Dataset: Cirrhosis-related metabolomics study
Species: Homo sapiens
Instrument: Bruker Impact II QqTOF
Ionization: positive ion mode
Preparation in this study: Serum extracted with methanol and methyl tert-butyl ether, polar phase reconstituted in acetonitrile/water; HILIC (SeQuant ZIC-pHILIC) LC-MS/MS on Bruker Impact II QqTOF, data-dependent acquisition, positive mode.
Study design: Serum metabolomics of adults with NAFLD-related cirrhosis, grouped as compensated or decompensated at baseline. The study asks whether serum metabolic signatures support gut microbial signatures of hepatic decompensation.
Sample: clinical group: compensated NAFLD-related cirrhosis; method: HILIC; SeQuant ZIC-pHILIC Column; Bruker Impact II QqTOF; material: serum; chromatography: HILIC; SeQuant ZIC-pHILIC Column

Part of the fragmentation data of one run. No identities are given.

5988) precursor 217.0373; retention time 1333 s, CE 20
116.987(55) 98.975(100)

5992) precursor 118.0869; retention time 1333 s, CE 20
118.087(100)

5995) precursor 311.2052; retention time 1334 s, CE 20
311.201(100)

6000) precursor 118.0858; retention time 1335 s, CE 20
118.086(100)

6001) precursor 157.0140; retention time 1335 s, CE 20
98.975(100)

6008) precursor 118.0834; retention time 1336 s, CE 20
118.086(100)

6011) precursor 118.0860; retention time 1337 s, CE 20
118.087(100)

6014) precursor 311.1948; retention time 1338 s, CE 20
311.198(100)

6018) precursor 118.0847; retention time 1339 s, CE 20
118.086(100)

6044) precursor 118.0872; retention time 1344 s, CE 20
118.087(100)

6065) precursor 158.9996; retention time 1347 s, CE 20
98.975(100)

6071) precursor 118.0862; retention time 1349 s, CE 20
118.086(100)

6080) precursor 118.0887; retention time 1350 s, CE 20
118.087(100)

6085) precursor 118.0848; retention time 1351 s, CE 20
118.087(100)

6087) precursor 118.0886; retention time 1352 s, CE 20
118.087(100)

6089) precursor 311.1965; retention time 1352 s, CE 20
311.198(100)

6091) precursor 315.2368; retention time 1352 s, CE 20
315.231(100)

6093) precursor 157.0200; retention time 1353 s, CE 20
98.975(100)

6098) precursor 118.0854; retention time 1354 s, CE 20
118.086(100)

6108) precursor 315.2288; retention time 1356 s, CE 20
315.229(100)

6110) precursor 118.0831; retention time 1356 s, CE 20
118.086(100)

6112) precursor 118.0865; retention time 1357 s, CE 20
118.088(100)

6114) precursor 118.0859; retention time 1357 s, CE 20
118.087(100)

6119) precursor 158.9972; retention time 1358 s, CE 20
98.976(100)

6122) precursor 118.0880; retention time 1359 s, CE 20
118.087(100)

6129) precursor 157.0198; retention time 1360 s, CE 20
98.975(100)

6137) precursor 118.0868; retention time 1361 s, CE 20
118.086(100)

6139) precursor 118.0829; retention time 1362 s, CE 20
118.086(100)

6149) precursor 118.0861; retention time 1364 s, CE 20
118.087(100)

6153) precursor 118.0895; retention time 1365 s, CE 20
118.087(100)

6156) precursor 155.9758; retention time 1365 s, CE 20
98.975(100)

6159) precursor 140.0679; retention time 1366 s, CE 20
83.022(100)

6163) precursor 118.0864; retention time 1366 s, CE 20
118.087(100)

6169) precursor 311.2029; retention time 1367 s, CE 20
311.200(100)

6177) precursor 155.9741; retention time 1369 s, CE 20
98.976(100)

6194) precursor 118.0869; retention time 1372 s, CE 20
118.087(100)

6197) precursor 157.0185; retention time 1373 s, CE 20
98.976(100)

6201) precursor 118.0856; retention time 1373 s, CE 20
118.087(100)

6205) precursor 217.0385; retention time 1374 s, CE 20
116.986(54) 98.975(100)

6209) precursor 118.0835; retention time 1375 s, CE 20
118.087(100)

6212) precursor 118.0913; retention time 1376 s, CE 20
118.086(100)

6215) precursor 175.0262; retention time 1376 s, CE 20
118.088(87) 98.975(100)

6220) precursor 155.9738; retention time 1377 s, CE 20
98.976(100)

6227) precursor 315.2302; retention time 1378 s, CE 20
315.234(100)

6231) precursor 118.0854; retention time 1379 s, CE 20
118.086(100)

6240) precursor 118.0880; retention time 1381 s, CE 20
118.087(100)

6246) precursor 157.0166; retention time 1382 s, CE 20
98.975(100)

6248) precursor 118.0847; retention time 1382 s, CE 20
118.086(100)

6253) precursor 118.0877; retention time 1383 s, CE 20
118.087(100)

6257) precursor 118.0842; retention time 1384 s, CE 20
118.087(100)

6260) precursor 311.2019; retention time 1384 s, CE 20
311.200(100)

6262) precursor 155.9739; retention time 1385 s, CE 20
98.975(100)

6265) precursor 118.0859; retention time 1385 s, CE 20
118.087(100)

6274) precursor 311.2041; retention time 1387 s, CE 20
311.200(100)

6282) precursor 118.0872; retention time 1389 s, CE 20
118.087(100)

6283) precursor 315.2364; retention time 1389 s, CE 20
315.231(100)

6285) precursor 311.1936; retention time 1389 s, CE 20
311.199(100)

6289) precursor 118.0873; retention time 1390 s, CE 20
118.086(100)

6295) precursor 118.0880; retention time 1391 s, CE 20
118.086(100)

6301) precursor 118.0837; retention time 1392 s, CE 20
118.086(100) 72.080(52)

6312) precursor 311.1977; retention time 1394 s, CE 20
311.200(100)

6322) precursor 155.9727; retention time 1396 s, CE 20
98.976(100)

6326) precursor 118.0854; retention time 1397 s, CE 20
118.086(100)

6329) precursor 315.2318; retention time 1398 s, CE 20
315.231(100)

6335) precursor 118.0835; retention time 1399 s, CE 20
118.087(100)

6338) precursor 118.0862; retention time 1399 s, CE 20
118.087(100)

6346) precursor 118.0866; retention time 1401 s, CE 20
118.086(100)

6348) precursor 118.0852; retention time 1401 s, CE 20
118.087(100)

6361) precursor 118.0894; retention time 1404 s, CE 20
118.087(100)

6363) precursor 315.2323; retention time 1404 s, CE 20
315.230(100)

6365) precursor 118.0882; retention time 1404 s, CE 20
118.087(100)

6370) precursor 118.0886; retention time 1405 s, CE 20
118.087(100)

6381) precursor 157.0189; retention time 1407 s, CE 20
98.974(100)

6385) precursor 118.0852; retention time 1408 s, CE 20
118.086(100)
